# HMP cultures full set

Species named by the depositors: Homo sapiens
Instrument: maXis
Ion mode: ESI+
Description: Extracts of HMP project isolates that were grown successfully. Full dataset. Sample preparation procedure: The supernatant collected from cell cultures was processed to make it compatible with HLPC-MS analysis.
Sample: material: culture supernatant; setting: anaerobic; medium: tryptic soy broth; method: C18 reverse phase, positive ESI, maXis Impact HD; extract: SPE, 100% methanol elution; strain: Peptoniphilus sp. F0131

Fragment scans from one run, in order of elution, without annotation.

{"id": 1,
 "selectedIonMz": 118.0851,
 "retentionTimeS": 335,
 "msms": [[76.927, 45], [89.010, 102], [104.936, 87], [112.026, 158], [118.084, 1000]]}

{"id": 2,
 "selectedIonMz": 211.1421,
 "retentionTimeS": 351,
 "msms": [[84.961, 130], [97.094, 106], [98.066, 91], [125.986, 79], [151.076, 76], [151.104, 88], [152.007, 58], [155.977, 58], [157.011, 64], [169.058, 58], [176.105, 61], [176.119, 79], [177.169, 58], [189.081, 48], [193.200, 85], [211.144, 1000]]}

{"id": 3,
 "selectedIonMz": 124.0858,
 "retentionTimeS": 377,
 "msms": [[95.085, 62], [96.082, 69], [100.941, 35], [106.002, 77], [106.070, 49], [107.981, 77], [124.085, 1000]]}

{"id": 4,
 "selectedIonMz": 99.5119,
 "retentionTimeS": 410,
 "msms": [[88.004, 261], [89.004, 443], [97.008, 1000], [98.009, 239]]}

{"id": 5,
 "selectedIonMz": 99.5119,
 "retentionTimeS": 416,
 "msms": [[89.011, 77], [96.976, 159], [97.009, 1000]]}

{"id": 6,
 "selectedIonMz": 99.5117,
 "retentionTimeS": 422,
 "msms": [[79.061, 89], [88.004, 517], [92.999, 139], [97.010, 1000], [98.011, 200]]}

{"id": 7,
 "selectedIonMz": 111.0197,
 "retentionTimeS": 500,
 "msms": [[78.999, 227], [83.060, 42], [85.086, 42], [88.003, 985], [89.001, 157], [89.998, 46], [91.010, 68], [93.003, 51], [97.009, 1000], [98.004, 222], [100.012, 185], [101.012, 51], [101.948, 53], [106.014, 458], [106.060, 26], [107.013, 168], [109.032, 44], [111.020, 20]]}

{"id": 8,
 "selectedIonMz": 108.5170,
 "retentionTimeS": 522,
 "msms": [[97.006, 727], [106.013, 1000]]}

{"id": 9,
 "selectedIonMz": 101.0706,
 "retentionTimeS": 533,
 "msms": [[83.069, 67], [83.085, 55], [89.002, 41], [98.010, 106], [101.069, 1000]]}

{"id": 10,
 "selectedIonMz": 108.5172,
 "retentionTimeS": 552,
 "msms": [[87.005, 1000]]}

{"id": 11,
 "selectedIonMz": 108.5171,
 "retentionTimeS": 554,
 "msms": [[107.963, 708], [108.058, 1000], [108.082, 812], [108.867, 312]]}

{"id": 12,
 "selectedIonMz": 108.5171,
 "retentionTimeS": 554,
 "msms": [[99.516, 1000]]}

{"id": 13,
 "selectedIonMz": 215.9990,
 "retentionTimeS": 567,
 "msms": [[80.955, 105], [87.977, 1000], [92.903, 145], [109.083, 120], [131.040, 95], [133.084, 120], [133.928, 135], [134.067, 140], [135.925, 155], [137.096, 90], [160.110, 195], [170.949, 95], [172.091, 140], [173.988, 770], [174.072, 90], [174.957, 125], [175.091, 145], [176.108, 85], [176.949, 55], [178.134, 120], [187.138, 125], [189.136, 135], [191.998, 175], [194.960, 120]]}

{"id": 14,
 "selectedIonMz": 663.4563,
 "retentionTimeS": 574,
 "msms": [[90.976, 115], [95.063, 111], [101.071, 187], [155.053, 89], [196.981, 94], [251.051, 375], [283.061, 98], [310.313, 94], [311.307, 115], [327.078, 447], [327.333, 102], [354.169, 94], [360.969, 98], [376.023, 157], [383.139, 230], [409.226, 119], [439.204, 459], [440.213, 396], [441.216, 213], [495.270, 800], [495.348, 106], [496.271, 434], [551.327, 366], [565.568, 106], [607.385, 762], [608.316, 102], [608.394, 192], [663.460, 1000]]}

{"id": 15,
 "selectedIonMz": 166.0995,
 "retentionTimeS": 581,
 "msms": [[80.948, 57], [85.033, 62], [95.087, 67], [107.060, 126], [109.076, 149], [124.087, 1000], [125.080, 332], [126.080, 54], [137.110, 141], [148.086, 49], [149.069, 51], [150.063, 72], [151.011, 113], [166.098, 732]]}

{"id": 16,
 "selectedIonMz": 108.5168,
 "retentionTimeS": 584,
 "msms": [[87.001, 722], [92.045, 1000]]}

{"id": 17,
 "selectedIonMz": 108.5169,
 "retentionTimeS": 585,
 "msms": [[99.511, 1000]]}

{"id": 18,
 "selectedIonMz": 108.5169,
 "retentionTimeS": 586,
 "msms": [[92.048, 1000], [97.010, 884]]}

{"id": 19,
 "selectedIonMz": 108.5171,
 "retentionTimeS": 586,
 "msms": [[107.085, 425], [108.078, 1000]]}

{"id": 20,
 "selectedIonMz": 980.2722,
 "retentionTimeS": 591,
 "msms": [[147.063, 189], [149.044, 601], [167.053, 278], [207.035, 296], [221.082, 248], [225.043, 527], [239.094, 893], [240.095, 248], [266.995, 330], [269.003, 113], [281.050, 274], [283.036, 195], [285.011, 240], [286.010, 146], [295.108, 173], [299.059, 1000], [300.061, 236], [301.058, 253], [344.961, 144], [355.066, 537], [356.069, 216], [359.029, 379], [429.086, 760], [430.088, 328], [431.082, 163], [503.108, 657], [504.103, 328], [505.110, 248]]}

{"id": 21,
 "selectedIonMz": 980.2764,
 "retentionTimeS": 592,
 "msms": [[147.068, 137], [149.042, 341], [167.056, 205], [221.084, 160], [223.078, 120], [225.041, 259], [226.038, 105], [227.022, 90], [239.095, 663], [240.094, 135], [265.019, 105], [266.997, 132], [281.049, 238], [295.097, 140], [299.060, 712], [300.062, 284], [341.019, 145], [344.979, 128], [355.068, 1000], [356.064, 115], [359.026, 242], [361.022, 105], [415.032, 214], [429.085, 428], [430.096, 205], [503.100, 385], [504.110, 269], [505.102, 197]]}

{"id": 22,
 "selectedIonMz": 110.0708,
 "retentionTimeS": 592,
 "msms": [[78.998, 185], [88.002, 174], [97.009, 375], [110.069, 1000]]}

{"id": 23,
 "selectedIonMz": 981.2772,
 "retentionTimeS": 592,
 "msms": [[147.061, 135], [149.045, 263], [167.056, 144], [221.089, 247], [225.044, 373], [227.038, 111], [239.095, 671], [267.004, 253], [281.049, 475], [285.006, 238], [295.101, 331], [296.104, 150], [299.059, 943], [300.067, 326], [344.978, 189], [355.069, 822], [356.074, 303], [357.065, 266], [359.030, 221], [369.122, 255], [415.038, 156], [429.089, 1000], [430.087, 496], [431.085, 173], [503.107, 833], [504.112, 436], [505.107, 314], [981.268, 198]]}

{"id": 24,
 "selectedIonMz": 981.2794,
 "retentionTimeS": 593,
 "msms": [[147.066, 307], [149.045, 439], [207.030, 149], [221.088, 258], [225.044, 411], [239.096, 895], [240.093, 165], [267.000, 163], [281.051, 383], [282.048, 151], [285.006, 232], [295.102, 245], [299.061, 821], [300.062, 248], [301.059, 238], [341.019, 251], [355.070, 1000], [356.074, 342], [359.028, 482], [360.028, 196], [369.119, 134], [415.034, 260], [429.090, 841], [430.088, 501], [431.086, 196], [503.109, 711], [504.109, 299], [505.101, 262]]}

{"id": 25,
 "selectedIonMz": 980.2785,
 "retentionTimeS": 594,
 "msms": [[147.067, 162], [149.044, 377], [167.057, 213], [207.030, 144], [221.083, 304], [225.043, 501], [226.042, 115], [239.095, 503], [267.000, 129], [281.051, 193], [285.009, 208], [295.104, 191], [299.063, 664], [300.060, 190], [341.020, 128], [344.965, 121], [355.068, 918], [356.068, 166], [359.032, 358], [415.040, 188], [418.996, 115], [429.089, 1000], [430.090, 405], [431.087, 194], [503.109, 776], [504.112, 300], [505.099, 162], [980.276, 279]]}

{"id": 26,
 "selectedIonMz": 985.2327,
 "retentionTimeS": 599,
 "msms": [[147.066, 132], [167.054, 94], [207.030, 89], [222.085, 91], [225.044, 245], [239.094, 296], [266.998, 81], [281.049, 182], [282.053, 87], [285.010, 96], [299.061, 440], [300.061, 113], [301.059, 81], [341.022, 99], [342.017, 87], [344.977, 166], [355.070, 348], [356.075, 163], [359.031, 196], [360.028, 103], [429.086, 185], [430.085, 194], [431.086, 88], [503.104, 111], [504.108, 239], [505.106, 136], [982.269, 97], [985.235, 1000]]}

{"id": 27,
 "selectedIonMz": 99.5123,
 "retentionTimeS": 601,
 "msms": [[74.934, 21], [78.000, 81], [79.000, 108], [79.997, 14], [83.997, 20], [87.004, 362], [88.004, 640], [88.892, 16], [89.002, 130], [90.947, 47], [91.006, 14], [93.002, 34], [96.010, 140], [97.010, 1000], [98.006, 398]]}
